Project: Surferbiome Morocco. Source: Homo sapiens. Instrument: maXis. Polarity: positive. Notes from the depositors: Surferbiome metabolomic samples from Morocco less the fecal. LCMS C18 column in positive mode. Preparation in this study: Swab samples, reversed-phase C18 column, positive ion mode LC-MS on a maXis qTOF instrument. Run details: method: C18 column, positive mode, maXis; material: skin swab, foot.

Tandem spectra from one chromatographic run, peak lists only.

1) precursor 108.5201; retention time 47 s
strong (>30%): 100.046 99.014 98.016 91.058 90.946 81.072 78.000
medium (5-30%): 99.088 87.003

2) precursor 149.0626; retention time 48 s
strong (>30%): 149.062
medium (5-30%): 137.064 119.037 113.061 108.865 105.037 103.018 98.042 95.051 89.047 81.017
weak (<5%): 132.842 123.081 116.977 116.042 113.967 104.997 82.959

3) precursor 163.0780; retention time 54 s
strong (>30%): 163.080 136.074 105.037
medium (5-30%): 157.015 116.050 116.003 115.039 109.068 106.036 95.050

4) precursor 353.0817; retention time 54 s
strong (>30%): 351.220 340.079 334.308 317.041 285.164 283.026 280.181 267.052 262.102 245.022 237.078 235.956 235.087 225.110 219.058 208.133 207.076 197.079 195.064 194.085 193.123 191.065 183.107 179.071 173.078 157.087 149.058 147.031

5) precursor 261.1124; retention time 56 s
strong (>30%): 247.974 244.115 243.045 230.951 227.134 219.060 209.077 207.142 197.050 173.102 167.110 167.041 163.075 143.107 138.101 134.073 126.105 125.100 123.094 121.065 121.012 115.926 111.085 109.065 107.091 96.056 93.012 85.076

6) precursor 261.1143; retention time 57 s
strong (>30%): 261.117 245.118 243.067 227.160 204.055 165.089 143.114 132.105 130.051
medium (5-30%): 255.073 244.935 243.124 242.028 225.155 215.148 207.142 191.142 191.062 190.069 186.116 182.975 181.055 171.083 167.049 160.932 144.120 136.100 95.088

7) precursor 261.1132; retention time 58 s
strong (>30%): 261.116
medium (5-30%): 244.117 243.159 227.165 227.098 227.041 225.117 219.051 215.055 210.102 209.155 203.023 198.113 187.066 186.988 185.052 181.052 169.126 167.010 143.107 128.064 123.090 118.089 116.074 101.061 99.052 86.100 84.961

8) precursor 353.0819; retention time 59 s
strong (>30%): 353.083 351.181 351.136 334.302 330.048 323.105 322.102 320.061 307.156 297.089 296.044 253.106 229.091 225.074 209.063 194.088 191.187 183.103 177.116 175.137 163.078 154.132 151.098 145.136 138.120 128.963 114.093 104.113

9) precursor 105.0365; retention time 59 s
strong (>30%): 105.036
medium (5-30%): 103.055 95.611

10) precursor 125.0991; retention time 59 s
strong (>30%): 125.100
medium (5-30%): 108.050 98.071 95.054 88.024 84.962 83.053

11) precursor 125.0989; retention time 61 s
strong (>30%): 125.099 107.089
medium (5-30%): 101.998 97.105 94.033 84.961 84.047 81.074 81.046

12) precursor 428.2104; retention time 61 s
strong (>30%): 149.064 114.094
medium (5-30%): 363.410 358.930 315.122 313.097 303.125 298.165 282.031 274.102 267.160 267.124 239.001 219.147 209.121 191.112 184.107 183.110 166.067 137.061 121.102 120.081 118.094 117.106 115.063 114.069 105.035 80.947

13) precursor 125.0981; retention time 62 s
strong (>30%): 125.099 107.086
medium (5-30%): 108.045 97.070 92.026 75.051

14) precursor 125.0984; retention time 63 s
strong (>30%): 125.098
medium (5-30%): 115.048 107.085 101.036 97.105 97.066 84.965 81.078
weak (<5%): 110.082 83.084

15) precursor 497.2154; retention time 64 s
strong (>30%): 337.107
medium (5-30%): 481.169 472.147 459.163 389.650 384.098 365.142 353.142 349.094 339.113 339.083 338.109 298.031 283.040 266.809 265.133 264.092 261.107 251.092 245.068 233.083 199.071 189.114 186.091 185.083 176.983 150.886 113.129

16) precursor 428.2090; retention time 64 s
strong (>30%): 149.063 114.095
medium (5-30%): 413.888 399.045 385.124 273.060 270.134 267.166 267.129 267.059 266.176 265.146 255.070 233.078 232.143 231.120 229.103 226.161 225.116 225.080 206.164 200.133 191.183 181.079 175.980 115.836 115.097 113.072

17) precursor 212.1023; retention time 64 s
strong (>30%): 149.063
medium (5-30%): 195.067 181.098 177.058 150.065 105.036
weak (<5%): 204.109 202.095 196.126 173.117 172.036 167.072 165.051 163.035 157.050 151.072 151.040 150.084 150.021 141.096 135.123 133.106 125.062 111.049 109.067 106.038 100.954 97.068

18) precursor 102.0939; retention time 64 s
strong (>30%): 102.094 79.025
medium (5-30%): 91.023 88.029 84.961

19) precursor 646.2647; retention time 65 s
strong (>30%): 337.110 332.156 316.125 315.126 149.062
medium (5-30%): 525.126 491.104 478.174 415.082 402.076 374.109 365.136 355.035 347.176 341.194 334.161 332.987 325.051 317.994 317.133 314.280 296.975 215.069 164.959 163.080 150.064 121.069 80.116

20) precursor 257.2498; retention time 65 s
strong (>30%): 257.251 239.153 223.098 219.108 205.039 197.015 188.073 178.059 177.134 163.079 117.097 105.037 103.077 95.050
medium (5-30%): 242.065 239.099 226.107 183.096 178.130 169.085 158.999 154.136 149.128 142.098 125.098 122.101 109.085 97.111

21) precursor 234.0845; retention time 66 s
strong (>30%): 234.084 199.098 192.091 132.927 99.046
medium (5-30%): 232.255 231.168 222.105 219.067 216.170 215.034 213.051 211.976 211.863 205.089 202.047 197.113 175.108 173.015 169.087 151.084 139.107 114.093 114.056 109.066 101.062 99.094 81.101

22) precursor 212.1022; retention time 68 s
strong (>30%): 149.062 105.036
medium (5-30%): 181.093 167.072 153.090 151.069 150.063 125.069 121.067 107.087 106.041 95.090
weak (<5%): 202.075 195.111 169.088 169.046 155.081 153.057 149.000 148.089 137.059 135.049 124.051 118.050 117.037 98.854 94.079 78.039

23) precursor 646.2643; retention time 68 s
strong (>30%): 337.109 332.149 315.127 149.062
medium (5-30%): 501.141 492.012 419.068 409.042 402.950 368.151 368.040 353.068 345.031 338.107 333.197 333.172 331.939 316.127 315.171 306.174 237.164 223.063 217.042 185.046 183.040 178.128 151.065 150.065

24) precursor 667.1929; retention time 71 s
strong (>30%): 566.024 353.081 337.109
medium (5-30%): 647.064 540.169 518.964 461.205 453.177 453.079 435.188 409.070 405.090 398.886 385.100 382.025 365.163 354.124 352.232 352.082 351.133 339.116 338.110 324.184 298.962 291.828 279.120 242.106 223.092

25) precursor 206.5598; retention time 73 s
strong (>30%): 197.017 189.074 188.073 148.115 146.062
medium (5-30%): 196.084 195.050 179.108 179.001 170.063 169.095 167.073 165.130 160.990 156.005 153.035 149.097 144.081 130.094 125.105 123.084 122.062 118.065 114.012 109.066 106.038 105.035 100.996

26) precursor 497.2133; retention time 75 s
strong (>30%): 337.108
medium (5-30%): 495.077 489.185 479.274 436.180 434.081 368.246 365.145 338.113 337.704 337.176 305.024 304.039 287.164 283.036 261.160 261.111 236.087 225.047 217.085 199.018 185.081 181.065 165.813 154.067 149.056 133.049 110.071

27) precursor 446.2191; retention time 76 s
strong (>30%): 357.124 337.110 233.087 223.086 221.140 148.055 132.103 130.161 130.089 103.042
medium (5-30%): 444.111 407.050 399.199 399.076 368.097 355.110 350.167 335.261 291.075 251.032 221.028 215.125 209.077 179.001 177.049 133.108 120.006 104.074

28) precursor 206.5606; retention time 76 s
strong (>30%): 197.013 195.047 191.098 189.126 189.074 188.106 188.068 187.066 179.004 178.066 173.078 171.091 169.087 165.046 163.083 160.996 151.078 146.076 144.084 129.992 124.097 118.065 115.082 105.038
medium (5-30%): 190.055 187.096 152.080 129.069

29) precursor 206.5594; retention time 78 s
strong (>30%): 198.024 196.070 195.987 187.100 176.059 173.083 171.102 169.091 165.124 163.113 160.996 153.094 147.120 146.061 141.093 137.094 134.979 133.019 128.954 125.094 114.093 111.085 105.076 105.046 99.040 81.070
medium (5-30%): 197.012 165.023

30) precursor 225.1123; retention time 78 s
strong (>30%): 225.112
medium (5-30%): 211.106 209.160 207.981 207.109 207.064 206.122 191.147 189.078 184.104 180.104 173.102 171.083 139.077 131.082 127.113 125.096 122.068 121.102 118.089 114.103 114.089 105.034 101.066 101.028
weak (<5%): 180.959 116.037

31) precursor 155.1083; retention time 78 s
strong (>30%): 155.106 139.009 137.101 137.070 114.101 113.967 112.129 111.045 110.023 109.083 109.069 105.038 100.988 97.066 95.089 85.072 77.099
medium (5-30%): 113.038 94.066

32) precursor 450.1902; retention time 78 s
strong (>30%): 337.106
medium (5-30%): 393.103 385.119 375.729 371.082 367.133 365.037 339.116 338.113 330.080 300.066 297.064 295.148 293.181 277.101 275.110 271.073 269.113 267.121 257.065 252.126 243.121 240.182 239.093 239.066 223.027 179.004 157.082

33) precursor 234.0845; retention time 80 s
strong (>30%): 234.081 199.102 185.921 160.991 125.056
medium (5-30%): 217.124 216.173 215.031 209.014 199.133 197.015 191.101 187.894 184.965 177.889 161.071 157.090 145.052 139.075 127.071 124.053 123.125 122.014 115.078 114.099 109.045 105.037 95.050

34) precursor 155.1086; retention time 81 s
strong (>30%): 155.110 153.097 151.082 145.023 137.060 129.100 128.144 117.849 113.963 111.086 109.070 105.037 97.062 95.090
medium (5-30%): 110.103 109.957 108.056
weak (<5%): 87.899

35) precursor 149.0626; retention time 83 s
strong (>30%): 149.062
medium (5-30%): 105.036
weak (<5%): 146.037 141.036 138.054 130.011 121.032 113.965 106.860 106.040 104.037 102.026 101.136 100.010 98.963

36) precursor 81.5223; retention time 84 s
strong (>30%): 79.023
medium (5-30%): 79.053

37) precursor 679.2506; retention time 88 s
strong (>30%): 365.137 337.107
medium (5-30%): 367.142 366.143 339.110 338.111 164.079 163.079
weak (<5%): 588.995 479.078 463.179 462.115 456.220 455.091 405.063 367.207 366.031 365.371 365.194 343.165 337.218 337.150 317.933 285.103 245.053 194.975 182.973 168.078

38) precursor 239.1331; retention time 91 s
strong (>30%): 163.077 133.091 105.037
medium (5-30%): 223.131 223.104 223.045 221.140 207.056 203.227 195.128 195.050 183.029 181.085 173.034 167.105 165.097 164.085 158.976 155.033 141.088 137.140 131.002 127.044 121.067 119.085 117.093 89.071 89.058

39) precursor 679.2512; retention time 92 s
strong (>30%): 365.137 337.108
medium (5-30%): 366.139 338.108
weak (<5%): 576.513 521.107 472.090 455.171 422.975 415.410 401.143 371.097 367.128 365.200 363.212 339.121 338.167 337.164 337.003 326.971 325.197 318.252 315.104 291.139 267.062 225.053 185.111 164.079

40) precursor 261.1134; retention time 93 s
strong (>30%): 254.791 243.161 242.180 227.163 227.046 225.151 218.064 215.997 210.122 209.152 207.176 207.139 185.206 181.082 179.108 167.113 165.132 163.009 154.949 143.109 143.076 137.070 128.942 123.085 99.084 99.048 97.068 76.098

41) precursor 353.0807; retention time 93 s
strong (>30%): 353.082 195.100 195.062
medium (5-30%): 351.129 337.098 334.304 316.192 316.110 313.071 312.056 303.183 299.020 273.086 265.175 262.057 261.179 257.010 253.105 229.058 223.098 197.009 163.080 160.985 159.121 152.100 149.058 115.093 85.034

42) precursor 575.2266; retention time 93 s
strong (>30%): 366.139 365.138 337.107 261.111
medium (5-30%): 541.182 524.193 412.134 368.139 367.136 338.113 331.175 301.804 294.050 278.141 267.062 265.142 265.113 260.095 248.086 243.096 233.083 231.090 225.116 195.000 181.055 149.063 145.145 105.035

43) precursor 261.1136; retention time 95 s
strong (>30%): 261.113 143.091 89.071
medium (5-30%): 239.097 231.139 231.078 229.040 227.172 225.153 225.114 221.074 219.108 215.046 213.975 208.139 207.159 207.108 204.262 202.160 188.068 169.056 163.151 163.073 151.077 142.054 127.109 121.104 95.050

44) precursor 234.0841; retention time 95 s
strong (>30%): 234.084 225.044 217.062 216.155 215.096 212.069 211.051 210.073 209.961 201.045 200.099 199.099 197.049 182.052 176.210 166.113 163.035 157.067 145.896 143.115 127.056 101.066
medium (5-30%): 214.161 207.056 199.035 184.223

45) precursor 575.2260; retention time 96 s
strong (>30%): 366.141 365.137 337.107 261.112
medium (5-30%): 526.166 483.155 443.086 416.996 398.969 398.065 389.101 359.178 341.393 338.111 337.147 325.166 306.992 271.056 259.041 253.043 244.102 233.084 232.125 223.095 209.126 169.996 149.061 126.038

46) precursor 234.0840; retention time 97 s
strong (>30%): 234.084 230.960 217.194 217.112 215.125 215.025 214.999 212.069 209.072 205.087 202.078 199.106 197.082 190.091 190.036 184.039 183.032 179.023 179.004 173.992 166.962 162.089 160.990 142.939 139.077 134.975 127.078 125.063

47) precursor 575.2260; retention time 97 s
strong (>30%): 365.139 338.104 337.105 261.113
medium (5-30%): 410.095 388.658 372.139 367.145 366.138 335.290 319.211 317.122 314.121 305.097 304.001 275.041 265.123 265.068 263.120 259.076 254.918 253.033 241.179 233.085 225.149 223.140 223.095 160.988

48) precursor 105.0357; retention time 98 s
strong (>30%): 105.036
medium (5-30%): 105.071

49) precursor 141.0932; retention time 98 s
strong (>30%): 141.094 125.103 123.082 122.971 122.070 118.046 113.097 112.957 97.068 95.084 95.050 81.072

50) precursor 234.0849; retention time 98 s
strong (>30%): 234.085
medium (5-30%): 228.066 222.096 219.034 217.112 217.082 216.126 212.958 208.032 207.062 197.118 194.083 192.085 182.094 181.090 165.997 157.035 152.117 151.079 140.080 137.098 132.106 129.057 127.125 125.067 113.023 105.035 98.977

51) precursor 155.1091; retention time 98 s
strong (>30%): 155.111 145.029 116.059 111.081 106.077 95.086 86.021
medium (5-30%): 140.033 139.079 138.103 137.100 137.064 137.040 119.086 113.963 109.106 109.066 106.038 103.058 99.048 98.071 95.052
